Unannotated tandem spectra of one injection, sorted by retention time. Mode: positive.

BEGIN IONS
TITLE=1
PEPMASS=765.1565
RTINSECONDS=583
223.062 14
224.059 3
225.053 5
285.011 7
286.014 3
299.062 16
300.062 9
301.060 10
302.059 4
355.071 12
356.074 6
357.066 11
358.065 5
359.031 5
360.031 6
361.020 5
371.098 3
372.094 3
373.096 4
374.077 3
375.078 3
765.156 100
END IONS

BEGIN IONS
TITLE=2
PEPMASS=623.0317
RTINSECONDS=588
282.281 14
287.954 5
289.938 6
300.289 17
300.323 8
331.949 7
333.950 4
351.961 7
373.959 5
393.969 17
395.964 4
413.976 9
415.968 9
455.987 14
475.991 13
477.988 25
495.996 5
540.007 62
541.006 9
558.015 19
620.705 100
623.032 72
END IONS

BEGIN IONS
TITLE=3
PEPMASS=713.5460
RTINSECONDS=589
174.015 5
197.134 4
210.069 5
287.197 4
304.226 4
317.225 5
331.179 4
335.218 6
433.306 100
434.313 27
435.305 6
591.517 6
647.468 4
710.635 5
711.336 4
711.631 6
713.547 44
END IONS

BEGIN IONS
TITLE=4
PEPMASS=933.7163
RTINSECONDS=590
181.056 2
336.224 3
355.073 3
357.068 3
471.334 3
485.352 2
636.492 3
653.473 4
679.477 3
764.598 3
793.601 5
804.605 3
845.617 12
846.632 5
847.661 3
915.714 7
916.701 4
929.231 29
930.225 61
931.067 2
931.225 100
933.721 9
END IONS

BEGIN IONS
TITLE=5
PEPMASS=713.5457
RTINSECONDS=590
142.945 7
171.167 5
193.088 6
195.095 8
233.221 6
239.129 5
298.158 5
317.210 8
357.380 5
412.288 6
433.304 100
434.309 20
435.317 8
457.356 6
474.387 6
495.408 5
575.498 6
635.653 5
710.604 5
711.590 5
713.553 34
END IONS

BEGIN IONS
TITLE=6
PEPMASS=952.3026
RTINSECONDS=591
161.135 8
285.025 9
299.057 13
355.074 22
359.029 22
359.060 13
429.091 14
433.072 40
434.072 15
435.076 9
467.100 30
468.096 20
469.097 9
507.088 14
541.122 100
542.123 51
543.124 33
544.123 11
615.133 17
616.137 9
617.138 11
949.218 7
END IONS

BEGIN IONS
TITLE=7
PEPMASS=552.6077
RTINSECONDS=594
240.274 3
267.268 23
268.269 5
280.292 3
282.283 4
284.330 7
296.331 44
297.337 12
298.316 4
299.345 3
300.325 13
301.333 3
338.378 3
340.398 3
356.388 32
357.394 8
358.389 4
534.597 11
549.590 4
550.451 3
550.601 100
552.605 85
END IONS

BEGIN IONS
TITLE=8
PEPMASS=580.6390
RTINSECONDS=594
239.240 6
267.271 3
268.297 5
271.320 5
282.286 5
282.315 5
284.333 4
286.344 4
295.301 3
296.288 3
296.341 3
297.329 3
298.344 3
300.328 16
323.336 5
324.360 4
326.379 3
340.389 4
352.395 7
577.635 4
578.642 100
580.636 61
END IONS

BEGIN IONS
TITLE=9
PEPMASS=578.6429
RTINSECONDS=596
99.122 22
119.087 14
133.145 12
239.238 25
266.284 13
268.282 21
268.307 17
270.316 46
282.317 33
284.333 19
295.302 18
296.337 18
300.325 96
301.334 51
324.362 32
325.327 17
326.346 17
326.382 31
352.389 23
356.381 14
562.625 18
576.643 100
END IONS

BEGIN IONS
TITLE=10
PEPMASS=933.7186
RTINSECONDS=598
247.129 27
317.208 16
335.217 33
485.347 14
599.500 17
621.485 21
635.468 13
653.466 31
680.499 15
693.504 19
764.591 19
765.593 18
782.599 12
804.611 43
805.614 14
845.623 100
846.630 72
847.633 22
915.706 46
916.713 25
917.703 20
933.717 56
END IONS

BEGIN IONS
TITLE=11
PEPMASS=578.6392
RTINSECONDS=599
237.139 9
239.236 8
267.270 16
268.303 12
270.305 15
282.303 13
284.337 17
295.302 19
296.327 18
300.327 100
301.332 21
324.364 18
325.372 9
326.371 12
338.377 11
352.378 8
353.327 8
539.400 10
562.606 12
575.410 12
576.582 8
576.640 67
END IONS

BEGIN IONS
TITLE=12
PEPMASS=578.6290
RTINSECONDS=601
98.107 12
109.105 15
210.085 13
267.268 26
268.306 19
270.321 36
282.278 13
282.308 18
295.297 20
296.298 23
296.333 50
300.284 15
300.323 100
326.376 21
327.379 13
328.365 13
340.399 13
351.364 16
562.630 24
563.643 16
576.649 97
577.103 19
END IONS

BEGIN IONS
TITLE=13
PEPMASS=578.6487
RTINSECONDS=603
239.229 11
267.268 19
268.298 23
270.308 12
271.316 13
280.307 11
282.319 24
284.298 11
284.331 30
285.347 9
295.292 15
296.331 21
297.338 13
298.292 11
300.324 100
312.365 10
314.288 10
323.345 10
324.359 32
326.378 20
575.668 10
576.651 60
END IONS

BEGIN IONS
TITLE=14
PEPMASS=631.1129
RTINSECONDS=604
111.117 5
167.070 4
181.121 5
228.237 5
249.036 5
311.151 5
326.372 10
420.032 5
463.967 4
631.114 100
END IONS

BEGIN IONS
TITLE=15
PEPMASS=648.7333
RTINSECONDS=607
109.105 5
131.082 4
164.926 5
190.895 4
198.046 4
198.141 5
199.086 5
237.082 4
280.305 4
294.279 5
307.154 5
341.394 4
342.389 4
355.072 10
371.368 4
412.444 4
590.666 4
592.675 5
611.291 4
646.447 4
646.723 14
648.734 100
END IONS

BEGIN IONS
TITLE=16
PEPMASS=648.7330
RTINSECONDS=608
163.031 5
257.096 4
285.017 5
323.324 4
339.339 4
365.215 4
369.358 5
632.701 5
646.717 21
648.734 100
END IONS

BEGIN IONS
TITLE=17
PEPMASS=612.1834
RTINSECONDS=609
167.055 62
225.044 13
239.094 67
240.099 18
267.000 18
285.010 61
286.005 22
299.061 51
300.058 15
301.056 12
303.018 20
344.981 11
345.968 10
355.068 100
356.067 36
357.069 27
373.078 10
418.995 15
419.997 19
608.671 50
609.671 68
610.672 21
END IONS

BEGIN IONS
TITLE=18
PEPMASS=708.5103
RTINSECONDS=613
134.981 1
300.328 3
383.137 5
398.229 1
439.203 19
440.212 5
495.265 100
496.270 25
497.276 4
551.329 98
552.329 33
553.331 8
607.270 2
607.314 2
607.391 69
608.394 41
609.394 6
663.454 44
664.462 22
665.438 2
665.474 2
666.458 2
END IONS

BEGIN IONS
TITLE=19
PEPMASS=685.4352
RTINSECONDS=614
685.434 100
END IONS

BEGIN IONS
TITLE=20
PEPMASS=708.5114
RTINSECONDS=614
383.141 4
439.202 21
440.206 5
495.266 100
496.268 27
497.271 5
551.327 98
552.330 35
553.336 8
554.341 1
607.391 73
608.395 30
609.397 7
610.394 1
663.379 1
663.451 44
664.457 17
665.461 3
708.512 1
END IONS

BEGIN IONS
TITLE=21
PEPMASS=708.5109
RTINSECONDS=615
300.322 1
363.172 1
383.139 2
384.150 1
439.202 23
440.207 5
495.265 100
496.268 32
497.271 8
551.227 1
551.327 86
552.331 31
553.336 6
607.390 62
608.396 25
609.405 5
663.454 32
664.453 17
665.455 4
END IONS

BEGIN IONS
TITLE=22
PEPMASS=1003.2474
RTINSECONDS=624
167.056 14
223.064 21
285.006 11
299.060 29
300.060 14
301.060 11
355.068 81
356.071 56
357.065 31
358.068 15
359.028 38
360.027 25
361.023 15
371.100 43
372.101 24
373.097 28
374.076 9
429.087 22
430.088 22
431.087 16
432.080 10
1003.248 100
END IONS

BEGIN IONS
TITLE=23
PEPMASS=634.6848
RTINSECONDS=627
161.120 5
187.042 5
253.118 6
272.268 7
295.292 15
298.342 5
314.307 7
323.340 5
326.375 12
327.378 8
339.374 6
340.384 6
356.392 26
369.172 5
632.649 6
632.698 21
634.688 100
END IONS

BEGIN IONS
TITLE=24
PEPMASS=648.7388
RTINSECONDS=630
110.073 6
121.102 5
188.127 5
197.087 4
295.286 5
328.316 7
340.397 10
354.367 5
366.378 5
382.376 4
390.267 4
601.367 4
631.652 5
646.672 15
646.717 21
648.734 100
END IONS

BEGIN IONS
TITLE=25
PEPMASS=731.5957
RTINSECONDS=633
173.097 4
223.129 6
310.264 6
335.219 100
336.221 20
337.229 7
415.204 5
501.283 5
536.591 4
590.511 4
731.594 64
END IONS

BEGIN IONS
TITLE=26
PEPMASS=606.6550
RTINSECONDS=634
97.105 2
267.270 6
268.274 3
284.325 3
285.330 1
296.336 4
298.351 2
323.330 5
324.335 2
326.367 1
338.375 2
340.393 3
347.277 1
352.392 6
354.375 2
356.383 2
590.670 3
603.574 1
604.411 2
604.639 4
604.673 4
606.657 100
END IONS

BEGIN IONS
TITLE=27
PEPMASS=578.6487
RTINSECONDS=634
107.969 2
239.240 5
267.271 3
268.279 5
268.303 3
270.317 10
284.326 5
295.299 4
296.333 8
298.337 2
300.326 29
301.333 8
312.364 3
324.362 3
326.376 9
327.385 2
338.379 3
340.394 2
562.614 2
575.411 5
576.637 18
578.649 100
END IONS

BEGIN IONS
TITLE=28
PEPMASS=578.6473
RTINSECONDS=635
99.080 2
200.202 2
239.240 3
267.267 6
268.273 4
268.302 6
270.319 3
282.274 3
282.315 6
295.297 3
296.307 4
298.307 4
298.344 3
300.325 23
301.327 3
310.342 3
324.363 5
326.357 3
326.385 4
353.403 2
576.643 13
578.645 100
END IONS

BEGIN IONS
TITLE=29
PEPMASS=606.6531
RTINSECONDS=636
267.266 3
270.317 1
282.315 2
284.301 1
284.329 4
296.336 3
298.315 2
300.316 1
323.332 9
328.354 1
340.371 1
352.356 1
352.393 3
353.365 2
355.072 1
370.387 1
548.613 2
590.656 3
603.416 1
604.191 2
604.674 4
606.656 100
END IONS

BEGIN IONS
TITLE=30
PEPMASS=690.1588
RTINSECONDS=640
147.067 20
169.053 18
225.044 33
226.044 32
239.092 54
240.094 15
241.093 33
299.064 21
301.060 23
343.010 16
356.068 20
357.063 26
358.067 33
359.031 36
360.030 35
361.025 48
362.024 64
363.025 30
429.092 16
431.084 27
432.090 27
690.163 100
END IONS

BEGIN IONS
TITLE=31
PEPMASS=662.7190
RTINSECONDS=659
205.009 6
241.271 6
281.250 6
284.293 13
300.327 15
301.329 5
323.331 11
340.361 10
340.398 8
383.009 5
440.199 7
495.268 7
501.268 5
578.652 8
660.356 5
660.517 7
660.702 6
660.741 5
662.718 100
END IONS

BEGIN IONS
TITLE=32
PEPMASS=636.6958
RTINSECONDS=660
132.070 6
174.098 7
179.194 9
257.093 8
277.179 7
282.318 9
295.295 7
297.162 7
298.335 8
312.360 15
314.308 7
316.174 8
323.337 11
326.367 10
327.380 6
340.395 6
356.389 68
357.389 17
415.204 7
417.332 7
618.689 9
634.690 100
END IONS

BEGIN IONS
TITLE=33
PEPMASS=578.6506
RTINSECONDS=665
164.154 2
197.127 2
239.239 6
267.270 6
268.295 3
270.315 15
284.338 6
296.333 4
300.325 26
301.327 3
323.327 4
324.337 2
324.363 3
326.349 3
326.376 3
328.389 4
350.358 2
352.394 6
562.592 2
563.628 3
576.636 10
578.656 100
END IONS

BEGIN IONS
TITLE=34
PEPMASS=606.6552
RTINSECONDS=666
149.133 1
267.271 5
268.278 1
270.310 1
271.315 1
282.329 1
284.299 2
284.339 1
296.334 4
297.328 1
298.314 1
323.320 2
324.333 2
340.379 1
340.405 2
352.395 4
354.380 1
370.362 1
590.662 3
604.670 3
605.096 1
606.656 100
END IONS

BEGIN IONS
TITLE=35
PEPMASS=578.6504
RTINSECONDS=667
151.983 3
194.203 3
239.235 3
268.269 7
268.299 3
270.317 8
271.327 3
282.311 4
284.332 6
295.298 5
296.334 6
297.336 5
298.312 3
300.326 28
324.351 3
326.384 14
327.375 6
352.385 3
383.407 3
562.624 6
576.640 13
578.653 100
END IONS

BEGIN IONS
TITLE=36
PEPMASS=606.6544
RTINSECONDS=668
111.121 1
267.265 4
277.213 1
282.309 3
284.294 2
284.329 2
285.302 2
296.325 4
299.061 2
299.320 1
323.331 5
326.377 3
328.350 3
338.387 2
352.387 3
353.379 1
561.321 1
590.649 2
591.653 2
603.410 1
604.657 2
606.655 100
END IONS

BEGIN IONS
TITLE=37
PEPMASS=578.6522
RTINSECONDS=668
133.976 2
137.059 2
168.176 2
223.176 2
256.266 2
268.296 3
270.309 3
296.306 4
296.334 4
297.333 2
300.326 19
301.334 2
324.315 2
324.359 5
326.379 3
327.383 3
347.191 2
352.393 2
356.390 2
534.600 2
576.637 8
578.649 100
END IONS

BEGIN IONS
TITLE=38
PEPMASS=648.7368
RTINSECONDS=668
195.022 6
254.248 5
255.283 6
338.381 6
340.390 11
342.313 7
352.352 6
518.513 7
632.675 6
646.713 21
648.734 100
END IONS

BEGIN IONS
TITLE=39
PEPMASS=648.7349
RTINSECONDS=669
126.126 4
239.233 5
283.313 4
293.200 4
326.380 4
340.420 6
344.338 5
353.357 3
372.371 5
378.383 4
609.426 4
646.203 4
646.716 14
648.734 100
END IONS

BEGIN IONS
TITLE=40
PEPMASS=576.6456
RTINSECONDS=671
223.139 22
239.237 34
256.300 31
268.286 26
270.316 100
271.316 31
284.331 57
295.289 33
300.332 43
314.027 20
323.337 59
324.393 19
326.380 32
327.380 60
438.202 20
574.524 24
574.632 28
END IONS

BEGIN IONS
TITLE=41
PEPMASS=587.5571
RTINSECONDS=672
133.090 92
225.139 95
284.340 100
340.398 97
473.295 72
476.002 70
558.010 84
584.573 74
END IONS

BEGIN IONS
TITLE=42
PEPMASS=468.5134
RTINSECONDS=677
155.170 8
198.221 9
214.254 13
236.115 6
254.286 8
272.294 46
273.298 12
282.325 15
284.324 6
297.336 8
298.338 6
300.325 51
301.330 28
314.346 9
338.372 18
340.393 52
341.400 16
344.352 6
356.386 16
357.391 6
466.487 10
466.533 100
END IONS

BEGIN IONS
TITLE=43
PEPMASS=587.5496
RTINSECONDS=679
163.030 13
176.945 15
193.091 21
272.056 12
282.322 24
338.376 16
340.400 29
585.611 22
587.549 100
END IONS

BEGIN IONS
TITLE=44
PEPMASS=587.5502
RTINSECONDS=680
237.114 11
283.288 12
284.330 19
340.396 23
355.150 11
584.626 17
585.616 22
587.547 100
END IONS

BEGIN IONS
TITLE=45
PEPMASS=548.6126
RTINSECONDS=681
97.105 12
123.116 7
143.004 7
193.088 9
209.092 8
211.206 11
239.236 7
267.269 100
268.278 7
270.315 8
282.316 9
284.336 18
296.331 26
297.357 7
298.348 15
338.380 7
354.376 7
356.388 43
445.292 6
534.624 8
546.353 7
548.618 48
END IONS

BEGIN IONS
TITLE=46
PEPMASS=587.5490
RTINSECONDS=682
207.017 6
219.172 6
261.021 5
283.242 6
284.327 6
335.300 5
340.408 7
352.382 7
356.385 8
387.357 5
455.964 5
475.987 6
584.589 5
585.612 8
587.549 100
END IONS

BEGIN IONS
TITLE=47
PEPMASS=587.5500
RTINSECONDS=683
111.122 3
165.095 3
284.335 9
296.329 4
340.386 5
480.585 3
584.629 4
587.542 100
END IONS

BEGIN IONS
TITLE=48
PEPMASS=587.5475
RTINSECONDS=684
111.119 1
217.235 1
282.306 1
284.326 2
297.326 1
340.392 1
352.397 1
559.021 1
584.618 1
585.485 1
587.548 100
END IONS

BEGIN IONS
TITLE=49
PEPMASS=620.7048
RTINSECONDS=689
123.039 2
282.305 3
284.329 3
300.293 3
300.326 6
331.960 2
342.363 2
349.962 2
352.940 3
354.374 2
393.971 2
413.985 2
476.007 3
477.993 2
492.549 2
506.555 2
540.003 5
541.011 3
558.018 4
604.652 3
618.693 7
620.703 100
END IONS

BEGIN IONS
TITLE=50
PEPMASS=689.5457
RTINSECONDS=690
109.097 4
173.092 5
199.128 4
268.263 4
293.175 4
307.241 4
310.173 4
354.378 4
388.293 4
398.942 4
433.305 100
434.309 38
435.313 11
594.416 4
686.430 5
687.442 5
687.559 4
689.543 30
END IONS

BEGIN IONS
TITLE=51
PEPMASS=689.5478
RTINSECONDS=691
155.087 2
280.123 2
291.172 2
307.183 2
350.215 2
364.389 2
397.385 2
433.307 100
434.310 34
435.317 4
644.045 2
671.535 4
685.473 2
686.456 4
687.450 3
689.547 24
END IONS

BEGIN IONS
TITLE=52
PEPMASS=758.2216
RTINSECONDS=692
167.058 28
225.045 22
239.094 43
240.092 10
281.048 12
285.008 14
299.062 100
300.059 19
301.061 14
341.015 11
355.070 32
359.027 39
360.034 14
361.022 17
415.039 21
429.089 19
430.087 10
433.305 34
503.106 10
504.097 12
689.556 15
690.556 9
END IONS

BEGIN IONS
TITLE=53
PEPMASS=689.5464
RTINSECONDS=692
109.103 2
197.110 2
211.152 2
249.167 2
255.173 3
261.141 2
277.108 2
310.246 2
326.345 2
377.204 2
378.318 3
388.296 3
433.304 100
434.308 20
435.000 2
435.327 3
436.180 2
671.561 4
686.437 4
687.428 2
687.471 4
689.553 24
END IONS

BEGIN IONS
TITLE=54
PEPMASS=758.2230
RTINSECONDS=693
149.044 12
167.055 44
225.044 45
239.095 60
240.100 16
281.052 13
299.061 100
300.063 36
301.063 13
341.015 11
344.970 17
355.071 29
359.028 81
360.029 14
415.031 34
429.090 16
431.090 13
433.310 30
434.306 11
503.103 15
689.547 20
690.553 12
END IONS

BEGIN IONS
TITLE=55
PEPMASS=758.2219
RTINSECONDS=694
149.044 12
167.055 40
168.055 7
169.053 6
225.044 31
239.094 40
281.050 15
285.013 5
299.061 100
300.061 22
301.064 11
344.976 11
355.072 30
356.064 7
359.028 44
360.028 12
361.027 8
415.035 12
416.033 15
429.090 19
433.305 11
689.547 12
END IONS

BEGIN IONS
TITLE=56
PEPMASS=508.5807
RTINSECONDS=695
256.300 2
282.316 1
284.330 3
338.379 1
356.387 12
357.391 3
506.568 1
508.581 100
END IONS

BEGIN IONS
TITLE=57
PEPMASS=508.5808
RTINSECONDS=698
254.285 1
256.301 3
257.301 1
272.295 1
284.330 3
338.377 2
340.396 1
356.388 13
357.390 3
508.580 100
END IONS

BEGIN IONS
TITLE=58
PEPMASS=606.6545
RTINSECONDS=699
198.232 1
267.263 8
268.285 1
270.312 2
282.319 4
284.332 5
296.330 3
298.314 2
300.324 2
301.314 1
323.330 11
340.388 2
352.394 6
353.402 3
354.373 2
356.392 3
370.367 2
590.673 2
591.666 2
604.637 3
604.687 2
606.653 100
END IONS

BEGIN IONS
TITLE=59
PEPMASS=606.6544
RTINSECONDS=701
97.092 2
109.101 2
267.268 6
268.270 2
272.298 2
282.317 3
284.320 2
285.346 2
286.277 2
296.327 3
297.336 2
323.332 6
324.335 2
328.350 2
340.396 2
352.391 5
354.365 2
357.393 2
370.365 2
590.651 2
604.671 5
606.653 100
END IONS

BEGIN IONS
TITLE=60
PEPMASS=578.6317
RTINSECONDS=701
239.234 8
268.300 7
270.313 34
282.321 10
284.331 12
295.298 18
296.317 10
298.343 9
300.326 100
301.320 9
302.341 7
312.365 10
322.358 8
324.368 18
326.377 16
327.379 9
328.354 10
336.366 7
340.397 17
562.613 8
576.427 12
576.636 38
END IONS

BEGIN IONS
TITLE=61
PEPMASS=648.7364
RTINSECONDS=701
264.181 5
282.317 6
308.349 7
370.362 6
407.436 6
483.379 6
646.662 5
646.724 32
648.733 100
END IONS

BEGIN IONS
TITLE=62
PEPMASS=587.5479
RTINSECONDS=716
95.078 10
116.967 11
175.015 11
219.185 9
284.331 22
340.394 15
571.458 10
587.542 100
END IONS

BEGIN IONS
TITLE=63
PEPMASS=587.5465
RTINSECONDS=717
97.101 15
230.052 9
236.064 10
282.322 26
340.383 15
584.349 10
585.019 13
585.617 11
587.552 100
END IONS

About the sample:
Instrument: maXis
Method: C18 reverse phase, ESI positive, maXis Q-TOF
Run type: blank
Study: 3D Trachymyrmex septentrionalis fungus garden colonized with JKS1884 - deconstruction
